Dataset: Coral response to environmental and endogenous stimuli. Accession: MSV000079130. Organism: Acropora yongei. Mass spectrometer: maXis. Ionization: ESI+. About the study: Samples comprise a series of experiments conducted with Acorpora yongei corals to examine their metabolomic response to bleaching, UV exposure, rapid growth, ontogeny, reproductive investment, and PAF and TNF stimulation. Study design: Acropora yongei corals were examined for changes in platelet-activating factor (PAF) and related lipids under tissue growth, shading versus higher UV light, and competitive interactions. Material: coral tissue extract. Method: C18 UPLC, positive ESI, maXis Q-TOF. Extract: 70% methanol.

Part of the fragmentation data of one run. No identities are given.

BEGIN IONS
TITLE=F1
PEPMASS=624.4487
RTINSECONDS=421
107.968 23
123.076 23
184.073 100
185.084 15
224.095 18
233.155 17
235.122 16
237.110 15
238.084 13
251.126 20
253.101 14
271.123 23
272.162 14
272.316 14
293.130 18
293.167 15
293.218 18
304.885 16
305.246 16
309.174 15
322.250 14
326.174 14
326.235 17
332.149 14
355.223 18
361.318 15
365.259 15
387.308 15
399.242 16
431.493 14
443.301 19
465.229 15
489.248 15
540.194 14
622.024 23
622.468 17
END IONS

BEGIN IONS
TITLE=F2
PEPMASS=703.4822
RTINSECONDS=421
132.985 10
145.106 10
147.083 10
149.091 9
167.981 9
183.078 9
184.070 13
255.179 9
313.155 10
327.193 83
328.157 11
329.200 10
351.218 9
353.199 14
370.064 9
372.214 13
373.230 10
387.143 8
393.225 8
397.220 10
399.249 100
400.250 20
400.297 10
401.246 18
402.227 17
434.106 8
482.899 9
507.247 10
522.260 13
525.070 9
526.407 9
535.109 8
543.075 11
582.395 10
599.394 10
701.360 13
END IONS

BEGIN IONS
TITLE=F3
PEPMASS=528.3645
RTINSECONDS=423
99.950 16
106.064 89
106.092 21
107.066 19
124.075 100
125.000 17
125.079 15
126.004 14
137.125 18
173.135 19
181.023 31
204.043 97
205.043 14
211.989 15
212.067 18
237.141 14
260.069 63
261.078 13
261.937 20
276.066 14
281.189 18
314.167 15
329.944 14
344.887 18
349.281 16
351.221 16
375.219 15
378.174 16
394.248 15
405.232 16
423.257 19
462.803 16
483.166 17
485.206 14
491.028 14
525.348 19
END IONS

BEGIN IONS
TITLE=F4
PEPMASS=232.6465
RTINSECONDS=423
95.082 9
97.964 10
101.035 9
109.064 12
123.081 11
133.102 10
143.063 13
143.957 10
148.135 9
153.026 11
158.102 9
158.989 10
164.923 14
166.082 15
168.084 11
175.087 12
175.155 10
176.990 9
179.144 24
180.962 10
181.056 11
182.062 9
184.090 39
184.189 12
191.097 12
193.099 100
193.155 9
194.110 11
200.103 10
202.097 16
210.947 9
212.122 11
213.917 11
227.094 22
229.077 11
231.094 9
END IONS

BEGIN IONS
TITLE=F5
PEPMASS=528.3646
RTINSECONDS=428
98.983 18
106.065 88
107.068 32
124.076 80
125.000 30
127.150 29
137.062 22
171.101 20
181.028 66
193.124 27
204.040 59
257.090 20
260.069 100
263.169 21
285.120 23
313.835 17
313.863 18
321.207 19
322.900 21
325.153 19
332.261 26
349.225 17
359.165 23
372.226 18
388.338 23
392.376 21
394.069 18
409.096 18
416.215 19
430.828 23
433.148 21
437.179 24
437.333 22
443.338 17
477.147 20
525.288 22
END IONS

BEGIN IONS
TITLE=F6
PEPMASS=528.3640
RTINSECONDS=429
106.064 87
124.075 100
124.998 34
128.151 33
150.128 32
155.037 38
155.079 25
179.101 26
181.023 48
186.030 32
204.041 85
205.052 42
260.077 52
260.111 26
285.077 36
285.271 26
295.941 33
311.249 34
317.207 33
323.938 45
331.232 33
341.301 27
355.221 73
384.224 28
384.306 45
399.998 26
403.213 27
415.173 26
416.171 36
421.204 37
457.990 35
463.861 29
473.298 48
495.359 29
511.280 27
526.320 28
END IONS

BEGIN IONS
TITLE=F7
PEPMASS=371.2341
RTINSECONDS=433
91.056 8
94.070 7
95.086 7
105.072 9
106.065 6
118.072 7
131.083 7
139.033 8
143.087 6
145.102 6
146.097 8
147.120 10
151.117 7
159.118 6
163.078 6
172.123 6
173.098 9
173.143 6
174.125 7
176.154 7
184.073 8
189.121 13
198.143 8
213.123 13
215.141 7
219.097 6
225.058 7
228.054 8
235.144 7
245.114 100
246.114 15
260.051 6
305.309 6
313.214 8
330.246 6
340.165 7
END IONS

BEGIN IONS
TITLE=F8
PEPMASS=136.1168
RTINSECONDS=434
92.050 11
104.050 10
106.063 18
107.068 15
107.084 4
109.077 18
119.069 11
120.082 56
121.088 100
122.082 12
132.078 13
134.096 17
END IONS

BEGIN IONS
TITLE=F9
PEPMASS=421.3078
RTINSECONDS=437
102.062 11
123.114 9
130.996 11
131.087 12
135.112 11
147.041 19
155.084 10
157.023 12
163.108 8
175.107 9
184.065 11
187.110 9
204.107 15
207.031 12
248.164 9
254.896 9
265.139 19
273.138 8
293.280 10
294.061 10
309.139 9
312.047 9
313.201 10
349.162 10
351.210 11
361.235 11
367.181 8
383.179 11
386.283 9
387.281 10
387.904 9
403.282 100
404.287 18
405.281 9
406.300 9
419.270 9
END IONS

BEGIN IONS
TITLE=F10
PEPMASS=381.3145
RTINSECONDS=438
95.083 16
105.070 12
107.083 27
111.080 18
117.067 16
121.101 18
123.079 15
123.115 19
133.099 26
135.113 28
137.092 15
147.114 21
153.126 12
159.116 13
161.134 20
167.141 32
179.143 100
180.144 21
191.143 22
196.089 12
219.174 14
223.203 12
233.195 19
251.198 19
273.263 12
275.272 16
293.212 29
293.281 22
294.235 13
303.266 51
313.197 13
313.247 17
321.278 35
331.261 31
332.273 16
349.274 30
END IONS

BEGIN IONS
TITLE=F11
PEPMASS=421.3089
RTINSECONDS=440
109.027 7
109.100 11
121.102 5
125.091 7
131.085 5
134.098 5
141.082 6
143.099 5
145.103 5
147.042 12
149.017 6
186.152 5
192.108 7
192.171 5
193.083 5
203.019 6
204.109 10
205.117 6
207.180 6
221.113 8
228.141 8
242.924 5
251.163 5
251.201 5
287.197 6
303.718 5
332.193 8
333.191 5
360.278 5
375.282 12
385.267 22
387.268 5
391.230 5
403.280 100
403.363 5
404.283 31
END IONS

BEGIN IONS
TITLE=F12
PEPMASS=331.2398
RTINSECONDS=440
58.983 18
91.053 56
105.070 59
107.049 100
108.052 20
109.063 33
115.052 18
116.110 19
117.069 35
119.085 47
120.089 43
121.106 18
124.967 22
129.067 18
130.070 20
131.084 19
133.101 34
142.074 19
143.083 50
145.064 29
145.101 18
147.079 47
149.083 21
149.134 19
159.082 24
161.094 39
163.112 18
169.102 22
174.100 20
183.118 19
184.123 25
187.115 20
191.088 20
211.146 19
235.146 22
259.976 29
END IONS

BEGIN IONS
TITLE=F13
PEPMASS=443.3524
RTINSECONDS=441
151.004 60
167.108 52
168.087 89
181.077 68
189.017 65
195.132 66
204.052 54
205.793 65
206.147 60
213.126 72
256.905 58
261.132 68
262.904 85
267.936 54
283.184 100
289.139 62
291.167 52
292.908 69
307.074 68
313.098 68
314.014 97
327.159 95
343.801 72
356.214 71
364.286 83
371.301 85
377.241 80
381.229 82
383.257 68
392.199 82
400.193 66
401.300 66
409.136 62
411.252 57
421.269 65
424.174 65
END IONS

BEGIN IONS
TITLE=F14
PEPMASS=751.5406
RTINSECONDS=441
103.930 18
162.017 11
184.078 10
309.145 23
324.916 12
329.206 11
353.210 43
354.211 12
360.887 14
371.243 11
385.278 14
403.164 12
403.279 100
403.436 10
404.282 45
405.281 14
412.185 13
415.241 11
419.249 12
419.278 13
419.310 20
419.347 15
420.319 24
421.133 12
421.290 68
421.338 10
422.290 37
423.297 10
439.826 12
473.052 15
475.410 15
541.809 10
553.821 10
594.861 13
644.779 15
732.153 10
END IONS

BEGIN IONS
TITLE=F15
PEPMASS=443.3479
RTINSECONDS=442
155.086 69
179.040 38
179.146 74
180.144 100
207.068 57
208.049 72
208.083 46
232.044 100
241.104 38
247.133 87
251.050 99
255.112 91
259.213 82
263.117 54
271.155 76
271.207 87
300.881 90
301.105 31
311.143 53
311.294 65
329.106 51
331.109 62
336.140 49
349.273 88
352.842 56
361.129 62
363.299 59
385.242 41
389.304 35
397.264 84
405.271 84
413.265 91
417.269 50
425.245 56
428.135 51
441.238 63
END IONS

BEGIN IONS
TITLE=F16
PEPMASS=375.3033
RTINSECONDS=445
103.053 8
105.067 11
107.084 13
109.062 14
109.098 16
123.082 22
125.098 10
131.086 9
133.106 9
135.079 8
135.121 9
141.040 9
142.956 11
145.101 8
155.084 9
159.114 9
163.111 10
173.137 8
175.030 9
176.117 12
177.122 19
179.142 100
180.143 9
183.123 10
186.133 9
191.141 12
205.165 13
205.199 8
223.151 11
249.117 8
258.876 8
279.130 12
279.772 8
281.192 9
295.061 10
356.886 8
END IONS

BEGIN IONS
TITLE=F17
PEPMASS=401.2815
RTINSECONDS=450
102.058 17
107.015 25
109.099 31
114.099 27
124.081 21
127.110 15
129.051 28
140.146 22
155.086 21
161.990 25
172.029 18
180.155 17
182.003 17
196.142 24
214.165 15
221.112 17
226.036 21
231.199 19
233.085 18
245.082 17
277.136 19
285.120 16
287.127 20
288.085 17
298.311 15
303.115 18
323.165 17
341.177 100
343.186 21
359.191 22
365.157 17
369.161 21
385.271 16
392.263 18
399.306 53
399.370 15
END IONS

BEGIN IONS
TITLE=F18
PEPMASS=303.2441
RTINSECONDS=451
93.068 18
105.069 45
106.073 25
107.083 26
117.068 27
119.085 51
120.090 17
121.101 38
123.113 18
131.083 62
133.100 100
135.117 41
143.085 19
145.102 45
147.117 51
149.093 21
149.133 19
157.098 29
159.117 43
161.095 33
161.134 54
162.138 20
163.106 30
171.119 20
173.131 30
175.149 37
176.153 17
183.115 28
189.161 33
191.145 20
197.136 17
201.127 16
203.157 18
229.161 17
233.161 20
247.172 20
END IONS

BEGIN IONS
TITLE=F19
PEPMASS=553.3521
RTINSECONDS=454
105.072 57
107.085 71
119.083 93
121.064 59
121.100 47
123.045 46
133.100 65
143.084 54
145.099 45
157.100 42
159.078 52
169.098 53
173.131 92
181.118 53
185.132 43
197.132 76
209.133 55
211.111 58
211.147 89
221.130 57
225.123 40
225.166 61
229.087 41
235.146 47
237.161 100
249.163 46
259.145 43
263.143 41
264.154 58
275.176 68
277.200 41
285.166 42
301.200 45
319.204 70
329.183 43
340.138 44
END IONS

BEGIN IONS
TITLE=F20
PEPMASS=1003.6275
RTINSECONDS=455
109.021 2
122.028 3
135.003 2
135.079 2
152.080 2
164.079 17
167.068 2
175.070 2
181.082 9
189.121 2
193.083 6
214.135 2
215.138 11
216.138 5
226.961 2
229.152 2
232.144 4
245.114 10
246.111 2
259.128 2
349.161 2
355.224 7
356.230 6
371.190 2
371.217 2
373.234 100
374.238 30
375.233 2
377.211 3
409.297 2
446.840 2
505.308 2
653.344 9
654.340 4
655.379 2
999.546 3
END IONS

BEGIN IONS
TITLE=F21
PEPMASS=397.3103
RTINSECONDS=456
107.086 20
111.043 93
115.115 22
121.096 19
125.057 78
126.069 22
127.076 34
131.091 21
135.079 33
135.115 51
137.059 100
138.098 21
145.103 37
147.116 19
151.087 20
153.127 74
155.141 20
158.959 18
159.119 21
161.101 33
163.111 34
165.087 19
167.110 34
179.115 19
179.144 66
180.145 29
181.120 57
182.126 19
186.965 19
195.139 29
201.127 19
203.185 33
249.186 32
259.152 19
267.096 22
307.222 30
END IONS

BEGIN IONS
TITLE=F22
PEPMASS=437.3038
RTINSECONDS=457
109.071 4
134.036 5
147.039 4
149.030 5
149.098 4
184.065 4
195.101 4
219.174 4
221.113 13
222.160 4
239.134 4
260.169 5
264.161 4
266.291 5
270.166 5
284.962 4
290.176 4
303.200 4
307.266 4
322.132 4
332.195 6
333.206 4
334.216 4
349.200 25
377.199 4
377.229 4
385.276 5
386.272 4
387.273 4
403.280 100
404.283 31
405.281 9
405.307 5
406.293 4
435.280 8
435.330 4
END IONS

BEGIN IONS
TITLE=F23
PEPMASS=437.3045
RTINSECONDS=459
123.054 8
136.046 5
140.119 5
165.053 5
177.051 4
183.005 4
183.064 4
184.084 5
204.112 4
208.144 5
221.063 5
221.118 8
249.042 4
252.253 4
266.287 4
270.984 6
279.123 4
285.096 5
307.227 6
313.214 4
332.200 8
336.358 6
349.198 55
350.200 17
350.227 7
375.192 5
385.275 7
386.272 7
402.992 4
403.168 4
403.281 100
404.285 40
405.288 9
417.194 4
419.272 5
435.176 5
END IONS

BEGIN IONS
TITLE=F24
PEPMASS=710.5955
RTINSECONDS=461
132.987 15
179.066 18
221.114 20
242.187 14
275.128 15
331.222 15
332.225 13
334.882 11
351.175 15
355.225 100
356.225 44
357.235 12
358.170 11
358.226 18
359.255 11
377.164 11
377.276 12
378.332 45
379.241 40
379.334 24
379.378 15
380.239 15
380.345 14
381.233 13
381.700 13
399.246 13
402.278 13
471.802 14
525.402 13
556.344 13
572.752 12
603.371 11
628.385 12
649.386 13
661.333 11
707.370 11
END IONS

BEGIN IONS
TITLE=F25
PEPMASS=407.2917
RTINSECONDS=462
91.052 42
96.921 35
97.062 43
119.082 36
123.072 49
126.071 39
135.986 39
141.092 60
149.025 41
151.146 38
169.046 42
171.114 58
177.024 36
178.112 45
179.137 39
180.147 34
192.152 38
197.139 39
199.147 38
210.104 34
210.138 45
211.155 41
212.119 36
237.113 46
249.187 40
273.177 41
281.173 100
282.169 70
294.911 38
295.152 85
296.161 44
305.250 39
307.197 35
317.257 38
325.868 43
339.230 47
END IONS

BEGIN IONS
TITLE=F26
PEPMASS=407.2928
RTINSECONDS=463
104.106 20
105.110 19
107.089 16
109.101 15
121.095 20
123.081 14
129.067 21
130.082 21
131.085 17
132.104 18
138.991 17
144.081 19
146.924 18
149.021 25
153.125 23
157.060 18
158.107 15
158.962 21
161.099 18
169.043 18
176.083 18
183.116 18
193.160 17
205.166 18
207.943 18
209.121 15
209.170 18
281.174 33
282.172 23
295.151 100
296.147 19
320.181 18
320.876 15
339.260 15
347.101 16
349.207 15
END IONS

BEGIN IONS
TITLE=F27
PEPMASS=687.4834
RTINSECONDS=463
90.975 13
149.100 10
184.076 15
240.033 13
250.124 11
272.139 12
275.039 12
288.930 11
290.071 10
329.883 10
338.919 14
351.199 10
353.205 10
354.228 8
354.399 11
355.223 100
356.229 37
356.914 8
358.159 9
359.256 9
361.837 12
366.131 14
423.196 13
429.149 10
435.339 13
447.026 12
479.293 10
492.811 9
539.829 12
549.196 8
557.068 16
627.374 10
628.391 10
684.456 10
685.456 9
687.489 8
END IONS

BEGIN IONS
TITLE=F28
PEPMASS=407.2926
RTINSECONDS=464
97.992 32
106.074 27
107.082 24
132.101 33
137.060 31
149.022 52
153.090 23
154.126 39
155.004 24
169.051 32
170.053 20
174.137 40
177.122 34
181.128 31
234.195 34
237.223 20
250.184 24
260.166 24
273.059 46
281.171 89
282.175 30
295.152 100
296.153 30
305.243 30
311.189 28
313.218 32
319.217 34
321.172 39
322.904 14
330.837 17
332.033 38
339.135 26
349.180 17
390.129 26
405.189 29
405.229 25
END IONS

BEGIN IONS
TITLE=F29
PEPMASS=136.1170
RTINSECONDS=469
93.076 24
106.065 20
107.070 15
108.077 13
119.071 14
120.081 41
121.087 100
122.003 14
122.089 11
122.155 7
134.096 21
END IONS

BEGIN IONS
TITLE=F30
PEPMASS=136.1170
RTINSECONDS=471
91.052 4
92.052 12
93.057 11
106.063 9
116.931 8
117.056 11
118.066 26
119.032 7
119.842 7
120.005 10
120.081 43
121.087 100
122.091 16
123.092 7
124.077 13
134.095 11
END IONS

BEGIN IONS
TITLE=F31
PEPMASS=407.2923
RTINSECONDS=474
107.083 12
109.102 16
111.088 20
121.098 29
127.119 20
133.101 20
142.935 13
143.087 13
149.098 16
151.147 12
158.962 14
159.113 18
169.046 38
175.147 13
184.073 18
185.131 15
189.023 12
205.098 13
225.166 17
231.176 13
235.202 13
238.910 12
242.008 13
245.192 13
269.137 20
269.235 13
277.106 16
281.173 100
282.175 36
295.150 25
297.172 30
305.111 15
305.226 12
315.264 15
349.215 14
405.231 16
END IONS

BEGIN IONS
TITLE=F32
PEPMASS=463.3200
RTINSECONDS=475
150.133 14
163.116 16
179.096 12
184.076 14
204.050 15
215.782 14
221.117 17
261.108 12
279.094 13
291.219 12
294.322 19
300.923 13
306.225 16
330.878 12
334.814 13
349.207 13
350.208 15
350.242 12
358.205 13
363.247 12
374.319 15
375.213 20
376.218 19
377.154 16
377.231 12
382.876 16
403.174 12
403.309 16
404.321 12
405.194 14
405.334 12
429.298 100
430.305 46
432.305 14
461.311 15
461.362 15
END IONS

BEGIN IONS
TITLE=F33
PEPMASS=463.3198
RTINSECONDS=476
131.087 16
134.034 21
135.119 13
164.091 18
173.127 13
193.086 15
200.960 15
205.086 23
207.143 16
219.104 18
232.136 14
239.131 16
275.168 16
287.066 18
294.317 17
295.089 18
303.206 13
329.200 15
333.206 15
349.200 12
351.289 18
358.209 17
372.188 15
375.208 32
375.259 19
376.221 15
380.893 15
402.335 22
411.280 16
412.291 14
417.370 13
429.298 100
430.302 63
431.308 17
432.905 12
461.281 13
END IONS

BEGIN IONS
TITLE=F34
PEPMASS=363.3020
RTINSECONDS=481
90.979 10
105.071 8
107.081 12
107.964 9
109.066 10
109.150 12
122.103 10
122.975 9
123.080 16
135.119 12
137.100 10
137.139 13
139.106 9
155.084 9
158.957 10
168.147 10
177.136 8
177.168 8
179.143 100
180.146 29
193.085 11
193.158 9
197.136 10
199.114 9
204.082 9
205.158 10
221.111 9
230.060 10
231.112 9
263.196 11
275.201 9
280.106 10
289.252 9
308.220 10
331.262 14
361.149 10
END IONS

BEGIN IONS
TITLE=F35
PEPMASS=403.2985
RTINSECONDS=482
91.054 8
123.110 5
126.125 8
129.070 5
143.078 6
145.106 5
166.060 6
167.003 8
172.144 6
175.142 5
179.140 19
192.114 6
193.161 8
203.031 6
215.148 7
221.159 8
250.172 7
273.136 23
274.149 6
284.268 5
293.209 5
303.195 5
331.264 6
343.183 7
363.287 35
364.286 10
370.225 6
371.122 6
372.261 8
384.322 6
385.271 100
385.392 5
386.274 29
387.274 9
388.234 6
388.284 11
END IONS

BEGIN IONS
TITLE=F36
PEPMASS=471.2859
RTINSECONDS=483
107.962 14
132.981 14
179.136 15
185.017 19
211.066 21
220.106 12
231.018 16
233.110 17
236.967 18
268.113 17
273.092 13
289.113 22
300.906 15
325.050 11
330.220 13
331.135 8
385.269 100
386.274 39
387.289 13
388.901 7
393.230 5
403.288 52
404.278 15
423.250 20
424.253 16
425.324 12
440.842 11
451.240 13
452.238 11
453.238 12
455.243 7
468.705 8
469.295 13
END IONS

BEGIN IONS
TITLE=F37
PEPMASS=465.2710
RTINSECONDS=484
107.963 14
137.100 13
149.018 22
175.948 17
177.091 16
182.040 13
197.086 19
201.036 15
217.187 12
219.024 11
244.056 15
257.129 11
262.918 12
281.116 11
291.218 12
309.171 16
313.222 16
326.023 13
337.108 11
363.277 12
364.302 16
367.904 12
375.239 14
386.283 11
388.245 13
390.232 15
405.218 12
419.210 14
421.270 14
424.245 20
432.197 13
447.245 100
448.249 43
449.251 25
449.538 12
465.273 12
END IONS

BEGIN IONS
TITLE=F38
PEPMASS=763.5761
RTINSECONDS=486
137.055 10
158.967 11
184.074 21
205.077 8
213.161 11
253.101 11
260.988 11
288.922 12
346.894 10
358.261 8
383.172 12
383.258 55
384.261 30
384.743 11
385.181 12
385.220 11
386.232 12
403.280 100
404.285 18
405.282 9
407.262 11
411.241 8
418.937 10
422.901 10
424.902 12
430.251 10
438.213 8
478.862 12
505.157 11
506.813 10
610.786 9
630.948 10
634.086 9
692.451 11
760.469 9
761.517 10
END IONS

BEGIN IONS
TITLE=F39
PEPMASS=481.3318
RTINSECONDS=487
104.105 13
141.085 19
158.960 12
207.141 9
236.134 11
265.140 15
269.128 15
279.091 23
281.143 10
282.901 13
287.158 9
301.884 18
303.265 17
324.875 15
332.883 13
344.862 11
358.216 14
365.264 16
379.217 13
385.267 14
392.946 14
393.225 100
394.232 18
395.229 11
403.238 15
405.210 11
413.274 14
415.277 18
417.301 13
429.290 11
435.286 12
443.261 18
447.305 13
448.358 12
461.221 13
479.212 16
END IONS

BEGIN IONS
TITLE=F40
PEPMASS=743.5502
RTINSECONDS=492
123.081 14
135.006 17
158.961 17
181.128 13
184.070 14
185.076 14
195.095 14
200.951 13
219.094 15
297.140 12
336.928 21
345.127 17
363.861 12
371.178 16
383.254 100
383.900 12
384.260 31
393.291 11
403.836 10
414.872 18
454.818 13
463.265 12
469.803 14
477.560 10
491.305 13
512.783 15
526.301 13
543.775 15
549.740 11
563.814 12
587.824 12
659.302 14
660.284 10
698.363 13
714.475 11
740.383 13
END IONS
